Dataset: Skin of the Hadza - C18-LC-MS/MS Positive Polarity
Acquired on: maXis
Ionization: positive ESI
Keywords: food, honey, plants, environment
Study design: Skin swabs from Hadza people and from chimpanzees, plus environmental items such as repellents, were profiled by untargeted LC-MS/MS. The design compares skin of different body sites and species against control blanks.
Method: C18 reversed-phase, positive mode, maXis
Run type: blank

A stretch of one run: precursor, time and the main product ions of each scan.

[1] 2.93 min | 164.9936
[141.980,100%];[124.086,70%];[87.043,69%];[155.044,68%];[125.986,57%];[140.980,57%];[162.010,57%];[147.989,52%];[84.959,50%];[122.974,45%];[162.991,38%];[142.982,37%];[123.970,31%]

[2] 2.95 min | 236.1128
[159.066,100%];[236.116,59%];[163.998,35%];[179.007,31%];[190.005,31%];[194.973,30%];[213.921,29%];[146.963,28%];[176.978,27%];[208.136,25%];[216.061,25%];[177.086,21%];[197.005,18%];[86.096,11%]

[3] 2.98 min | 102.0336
[88.021,100%];[84.960,81%];[97.026,56%];[84.948,47%];[79.019,47%];[100.030,45%];[88.100,25%]

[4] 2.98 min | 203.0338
[180.016,100%];[143.998,89%];[162.006,55%];[101.947,41%];[192.039,41%];[84.958,39%];[174.984,39%];[187.098,37%];[186.001,35%];[114.970,35%];[163.004,35%];[161.098,31%];[178.035,31%];[181.999,31%];[156.004,28%];[100.993,27%];[75.043,27%];[98.933,27%];[192.088,25%];[156.986,23%];[142.979,21%];[158.983,13%]

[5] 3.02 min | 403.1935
[185.115,100%];[186.121,16%];[185.092,15%];[381.225,10%];[241.070,8%];[373.240,8%];[240.091,8%];[300.989,8%];[358.945,7%];[343.973,7%];[229.972,6%];[125.028,5%];[379.217,5%];[369.000,4%];[286.990,4%];[255.900,3%];[187.109,2%];[258.084,2%]

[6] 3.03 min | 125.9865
[84.958,100%];[94.011,49%];[85.963,39%];[85.086,9%]

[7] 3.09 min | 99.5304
[97.027,100%];[88.022,98%];[79.016,73%];[98.022,71%];[97.989,65%]

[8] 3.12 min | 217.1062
[217.106,100%];[143.994,21%];[191.016,18%];[136.085,17%];[175.050,17%];[194.938,17%];[186.943,16%];[194.023,15%];[176.989,15%];[132.979,11%];[174.997,11%];[135.119,10%];[158.079,10%];[154.990,9%];[173.083,9%];[199.171,8%];[193.008,7%]

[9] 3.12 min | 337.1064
[337.106,100%];[232.121,50%];[193.054,36%];[241.051,35%];[314.945,35%];[319.296,32%];[172.101,29%];[289.874,29%];[318.845,29%];[274.858,29%];[144.004,25%];[278.045,25%];[323.881,24%];[317.002,16%];[245.952,7%];[128.931,3%];[251.824,3%];[284.912,3%]

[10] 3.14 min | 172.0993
[172.098,100%];[151.995,65%];[84.961,62%];[112.048,60%];[143.992,59%];[148.024,59%];[130.006,57%];[150.019,56%];[83.083,52%];[93.069,52%];[151.038,25%];[154.970,22%]

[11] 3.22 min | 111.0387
[99.011,100%];[97.028,54%];[88.022,50%];[100.032,37%];[85.001,33%];[96.009,27%];[91.025,24%];[90.008,22%];[86.987,21%];[77.997,20%]

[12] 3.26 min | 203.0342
[143.994,100%];[160.992,46%];[130.090,45%];[97.993,45%];[101.057,40%];[163.003,40%];[144.991,39%];[176.968,39%];[198.036,38%];[199.132,35%];[181.013,34%];[162.006,27%];[179.007,21%];[160.971,20%];[160.949,8%];[149.060,5%]

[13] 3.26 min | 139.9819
[82.025,100%];[84.960,38%];[116.968,35%];[115.971,33%];[119.040,31%];[139.983,29%];[121.076,19%];[98.955,13%];[110.040,8%]

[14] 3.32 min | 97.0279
[87.002,100%];[97.031,62%];[86.007,59%];[79.016,51%];[95.010,49%]

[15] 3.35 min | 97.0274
[97.027,100%];[88.517,28%]

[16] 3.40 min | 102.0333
[88.023,100%];[97.029,46%];[79.016,42%];[91.025,20%];[97.902,14%];[97.066,9%];[88.117,8%];[79.034,6%]

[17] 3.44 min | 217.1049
[217.105,100%];[158.928,31%];[174.976,25%];[200.151,23%];[213.082,21%];[125.991,19%];[175.995,18%];[203.042,17%];[201.129,17%];[114.087,16%];[142.963,16%];[193.015,16%];[212.899,15%];[170.150,14%];[202.012,6%];[183.041,4%]

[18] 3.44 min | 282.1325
[186.116,100%];[240.036,84%];[208.099,66%];[212.038,62%];[196.024,57%];[136.926,55%];[158.958,51%];[259.120,47%];[177.825,46%];[259.933,46%];[282.131,46%];[213.918,45%];[242.027,45%];[239.146,44%];[149.072,43%];[219.126,41%];[257.850,40%];[258.064,39%];[246.954,38%];[261.063,35%];[194.990,35%];[244.088,32%]

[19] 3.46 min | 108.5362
[98.511,100%];[107.033,60%];[96.010,55%];[98.024,40%];[106.537,38%]

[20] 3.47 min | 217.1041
[217.105,100%];[172.975,42%];[148.977,41%];[162.940,41%];[140.023,40%];[177.950,40%];[194.992,39%];[133.968,35%];[82.024,34%];[158.074,34%];[159.008,33%];[129.055,32%];[157.994,31%];[198.159,31%];[201.117,31%];[172.092,29%];[174.986,28%];[175.937,28%];[194.940,26%];[162.002,25%];[175.055,25%];[172.952,21%]

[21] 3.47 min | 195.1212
[195.124,100%];[171.996,73%];[133.084,62%];[167.978,59%];[177.163,59%];[101.099,58%];[116.000,57%];[168.964,57%];[150.018,53%];[161.025,53%];[136.068,43%];[125.059,41%];[149.014,40%];[148.975,37%];[190.982,37%];[182.906,33%];[97.988,30%];[159.105,26%];[79.062,5%]

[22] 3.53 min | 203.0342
[180.015,100%];[143.999,75%];[162.005,72%];[97.991,41%];[192.069,39%];[143.970,38%];[165.989,32%];[179.981,32%];[101.948,30%];[192.971,29%];[195.963,29%];[144.020,29%];[200.095,29%];[161.987,27%];[127.111,26%];[184.105,26%];[160.989,23%];[167.795,19%];[203.033,15%];[162.991,7%];[99.040,3%];[103.955,3%]

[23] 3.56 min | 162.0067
[139.983,100%];[143.997,68%];[162.005,61%];[116.962,33%];[141.959,32%];[160.065,32%];[84.959,31%];[140.004,31%];[140.056,27%];[138.983,23%];[120.879,21%];[119.080,20%];[160.153,13%];[102.974,7%]

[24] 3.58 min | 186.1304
[163.114,100%];[186.131,47%];[93.034,22%];[181.126,19%];[143.994,18%];[145.102,17%];[180.019,17%];[84.959,16%];[123.060,12%];[127.094,12%];[99.080,11%];[97.967,11%];[172.098,11%];[164.120,10%];[181.951,10%];[99.061,10%];[155.058,10%];[100.969,10%];[168.977,10%];[145.005,9%];[163.985,9%];[162.008,9%]

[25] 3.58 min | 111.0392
[97.028,100%];[87.002,65%];[88.024,56%];[99.014,38%];[100.008,38%];[107.023,30%];[99.052,23%];[88.006,16%];[91.043,9%]

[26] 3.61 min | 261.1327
[261.130,100%];[162.008,25%];[203.941,19%];[208.056,17%];[186.112,17%];[233.067,17%];[220.963,16%];[226.970,15%];[180.020,15%];[182.087,14%];[197.008,14%];[157.126,12%];[163.136,12%];[204.029,12%];[177.932,11%];[138.887,11%];[221.016,11%];[94.067,10%];[233.007,10%];[222.037,10%];[143.993,10%];[239.937,10%]

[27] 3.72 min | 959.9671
[959.963,100%];[836.866,25%];[434.069,25%];[880.588,19%];[444.943,18%];[697.101,18%];[836.682,18%];[915.140,18%];[314.367,18%];[746.644,18%];[877.947,18%];[559.283,17%];[766.709,16%];[828.376,16%];[910.478,16%];[714.675,14%];[456.530,14%];[752.054,14%];[132.986,13%];[399.829,13%];[781.768,13%];[858.976,13%]

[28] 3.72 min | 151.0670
[89.062,100%];[135.043,84%];[137.054,78%];[136.020,70%];[149.058,65%];[128.022,64%];[143.983,64%];[140.061,62%];[88.014,58%];[107.062,44%];[110.105,38%];[133.009,36%];[114.954,35%];[149.160,23%];[149.041,22%];[148.929,14%]

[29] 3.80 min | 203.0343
[143.997,100%];[101.951,68%];[162.010,66%];[137.977,53%];[128.954,47%];[179.996,40%];[165.069,38%];[133.973,37%];[162.998,32%];[200.104,31%];[119.959,30%];[144.099,29%];[180.013,29%];[97.987,28%];[175.058,28%];[160.987,27%];[186.001,27%];[144.063,26%];[178.997,26%];[148.929,25%];[185.151,24%];[173.067,23%]

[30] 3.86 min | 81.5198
[79.015,100%]

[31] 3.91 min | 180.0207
[149.058,100%];[176.875,95%];[154.992,93%];[155.974,82%];[157.992,82%];[126.973,75%];[157.947,72%];[164.070,69%];[101.985,56%];[139.981,36%];[88.940,8%]

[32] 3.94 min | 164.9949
[124.087,100%];[84.958,92%];[141.979,72%];[144.004,70%];[126.002,64%];[162.008,62%];[142.973,52%];[114.971,44%];[127.942,44%];[151.970,44%];[131.078,38%];[142.052,37%];[152.972,37%];[151.057,33%];[149.080,30%];[148.093,5%]

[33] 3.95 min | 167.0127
[84.958,100%];[124.088,94%];[164.064,51%];[125.091,43%];[149.055,43%];[149.969,43%];[143.993,40%];[126.952,40%];[139.983,36%];[136.171,36%];[125.991,35%];[151.123,35%];[98.953,31%];[162.008,31%];[102.973,29%];[133.025,29%];[155.981,24%];[142.975,5%]

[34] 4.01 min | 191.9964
[167.977,100%];[98.953,54%];[175.108,39%];[152.972,38%];[105.978,36%];[144.989,36%];[119.100,33%];[169.976,30%];[149.963,29%];[175.003,28%];[151.982,27%];[84.960,25%];[133.973,25%];[141.988,24%];[148.971,24%];[168.988,24%];[89.006,23%];[170.194,22%];[175.061,20%];[164.059,17%];[150.952,16%];[107.954,15%]

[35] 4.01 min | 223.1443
[163.110,100%];[164.119,43%];[180.965,39%];[223.142,39%];[125.986,36%];[159.972,36%];[194.059,35%];[163.004,28%];[166.049,26%];[201.107,25%];[126.981,21%];[163.151,21%];[141.884,15%];[149.043,13%];[179.985,10%]

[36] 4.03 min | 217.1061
[217.107,100%];[190.966,37%];[130.158,29%];[192.994,29%];[191.032,29%];[195.068,26%];[195.018,23%];[130.961,22%];[174.089,21%];[179.950,21%];[135.923,17%];[98.985,17%];[129.979,13%];[194.971,12%];[158.052,2%];[208.197,2%]

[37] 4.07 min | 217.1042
[217.106,100%];[189.047,36%];[213.014,27%];[128.016,26%];[172.098,25%];[84.959,24%];[193.045,24%];[100.028,24%];[206.056,24%];[116.002,23%];[200.128,23%];[194.981,22%];[154.006,21%];[151.977,20%];[195.051,19%];[158.081,19%];[199.008,18%];[173.011,16%];[169.991,14%];[191.048,13%];[213.990,13%];[133.961,11%]

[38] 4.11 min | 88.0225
[88.020,100%];[79.829,6%]

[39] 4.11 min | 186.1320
[145.105,100%];[163.116,94%];[164.120,51%];[99.065,39%];[145.938,36%];[181.121,33%];[155.054,33%];[126.970,32%];[143.997,30%];[163.967,30%];[172.957,29%];[135.082,26%];[105.980,26%];[161.106,26%];[176.064,24%];[169.083,24%];[107.866,23%];[127.097,23%];[143.991,22%];[163.009,19%];[181.951,19%];[134.008,18%]

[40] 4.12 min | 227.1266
[227.126,100%];[142.992,21%];[225.165,18%];[125.031,17%];[144.002,17%];[213.041,15%];[168.938,15%];[212.247,14%];[181.003,13%];[213.091,12%];[202.980,11%];[114.092,11%];[162.008,11%];[111.970,10%];[163.988,10%];[116.075,9%];[211.133,9%];[145.005,8%];[194.943,1%]

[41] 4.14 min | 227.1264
[227.126,100%];[203.984,25%];[162.026,23%];[164.046,23%];[107.049,21%];[205.974,21%];[143.998,19%];[169.050,19%];[107.072,18%];[180.018,18%];[144.996,17%];[225.031,16%];[149.099,14%];[185.988,12%];[189.141,2%]

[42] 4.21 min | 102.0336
[88.024,100%];[79.017,51%];[97.029,33%];[89.019,11%];[80.089,4%];[85.004,4%]

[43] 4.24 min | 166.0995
[166.100,100%];[124.087,81%];[143.998,37%];[125.069,32%];[136.085,29%];[84.961,27%];[125.988,26%];[162.003,26%];[139.037,25%];[125.084,24%];[144.962,24%];[104.986,24%];[139.021,24%];[145.037,24%];[90.057,22%];[119.085,22%];[156.051,22%];[148.084,16%];[126.955,8%];[93.065,2%];[121.101,2%]

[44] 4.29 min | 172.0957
[114.092,100%];[152.955,72%];[116.009,70%];[135.085,68%];[168.946,67%];[87.049,62%];[121.028,52%];[132.002,50%];[136.928,49%];[150.017,45%];[155.072,44%];[88.947,41%];[125.957,40%];[151.011,39%];[172.098,34%]

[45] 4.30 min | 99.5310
[97.030,100%];[88.022,97%];[79.016,83%];[87.004,72%];[88.003,65%];[82.013,58%];[97.989,56%]

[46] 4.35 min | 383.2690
[192.140,100%];[193.142,27%];[119.051,22%];[192.178,5%];[290.070,5%];[304.067,5%];[376.875,5%];[80.945,5%];[300.069,4%];[187.082,4%];[284.069,4%];[218.890,4%];[360.242,4%];[286.061,4%];[299.780,4%];[260.835,4%];[91.056,4%];[190.107,4%];[194.216,4%];[314.864,4%];[214.115,4%];[254.113,4%]

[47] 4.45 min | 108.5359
[87.004,100%];[97.024,74%];[98.006,67%];[106.029,65%];[98.110,19%];[97.986,14%]

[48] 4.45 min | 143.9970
[143.998,100%];[99.046,80%];[125.091,64%];[125.991,60%];[116.970,59%];[131.960,58%];[102.065,57%];[114.092,50%];[83.022,49%];[84.959,49%];[121.966,40%];[131.044,37%];[122.020,32%];[138.098,11%]

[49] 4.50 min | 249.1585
[136.072,100%];[198.914,36%];[229.970,29%];[143.997,28%];[172.093,28%];[140.995,27%];[227.961,27%];[209.162,23%];[233.119,19%];[161.030,18%];[186.993,17%];[101.059,16%];[205.022,16%];[125.144,6%]

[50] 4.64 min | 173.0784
[114.091,100%];[173.079,47%];[150.016,29%];[161.025,28%];[132.011,24%];[97.989,23%];[131.931,21%];[154.098,21%];[81.997,18%];[87.045,18%];[131.977,13%]

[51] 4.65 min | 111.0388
[97.027,100%];[109.040,83%];[99.011,82%];[98.018,81%];[109.021,73%];[96.008,68%];[106.030,63%];[88.021,61%];[100.024,56%];[87.004,29%]

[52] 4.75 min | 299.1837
[299.182,100%];[133.089,63%];[240.239,55%];[242.132,55%];[114.024,49%];[134.999,48%];[274.910,48%];[262.907,47%];[219.067,44%];[270.269,42%];[239.232,41%];[275.263,39%];[196.060,38%];[260.033,37%];[263.152,37%];[198.860,32%];[155.118,29%];[283.180,29%];[218.811,19%];[159.136,5%];[210.013,5%]

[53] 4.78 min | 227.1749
[151.072,100%];[114.094,88%];[218.923,84%];[167.968,77%];[124.110,64%];[198.090,64%];[158.968,41%];[212.111,38%];[143.999,23%];[209.150,23%];[152.036,17%];[81.087,8%]

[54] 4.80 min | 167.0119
[124.088,100%];[139.983,93%];[143.997,79%];[125.992,61%];[144.981,57%];[117.996,51%];[81.069,48%];[143.968,45%];[84.957,43%];[121.975,43%];[162.003,42%];[84.078,40%];[87.043,37%];[125.091,34%];[149.957,21%];[108.049,18%]

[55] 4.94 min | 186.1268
[163.115,100%];[145.115,78%];[126.098,69%];[162.008,67%];[131.005,63%];[85.066,60%];[98.991,54%];[143.975,54%];[84.962,53%];[98.959,53%];[117.979,49%];[165.054,49%];[121.028,48%];[125.988,47%];[143.998,43%];[145.955,36%];[144.051,7%];[102.876,5%];[143.860,5%]

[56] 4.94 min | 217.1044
[217.104,100%];[169.018,26%];[171.988,25%];[212.986,24%];[115.092,22%];[170.139,21%];[177.982,19%];[194.976,18%];[137.172,3%];[156.939,3%]

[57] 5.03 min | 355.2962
[331.294,100%];[274.265,83%];[355.291,83%];[337.934,58%];[313.208,55%];[245.080,54%];[254.129,53%];[338.208,47%];[321.253,46%];[198.126,45%];[315.142,45%];[225.186,43%];[286.071,43%];[303.225,43%];[105.073,42%];[212.093,42%];[193.936,41%];[211.064,41%];[302.246,40%];[312.293,40%];[234.944,38%];[333.955,37%]

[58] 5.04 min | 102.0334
[88.022,100%];[97.027,72%];[79.017,53%];[91.029,22%];[84.958,14%];[89.024,7%];[80.030,6%];[100.036,6%];[86.026,4%];[99.992,4%];[88.049,2%];[93.082,2%]

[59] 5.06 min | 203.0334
[180.018,100%];[143.995,78%];[197.014,66%];[178.999,54%];[140.997,53%];[175.024,49%];[178.959,44%];[84.961,43%];[121.988,42%];[182.101,42%];[160.984,38%];[162.005,38%];[185.034,36%];[139.979,35%];[163.004,29%];[101.061,22%];[198.011,21%];[161.103,11%]

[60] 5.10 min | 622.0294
[622.028,100%];[556.164,50%];[574.143,44%];[114.092,40%];[325.935,40%];[410.924,40%];[441.870,40%];[171.957,39%];[494.809,38%];[619.134,38%];[475.082,37%];[218.993,36%];[249.021,36%];[426.874,36%];[140.994,35%];[287.954,35%];[225.932,34%];[330.925,34%];[574.181,31%];[493.784,30%];[190.881,29%];[314.790,28%]
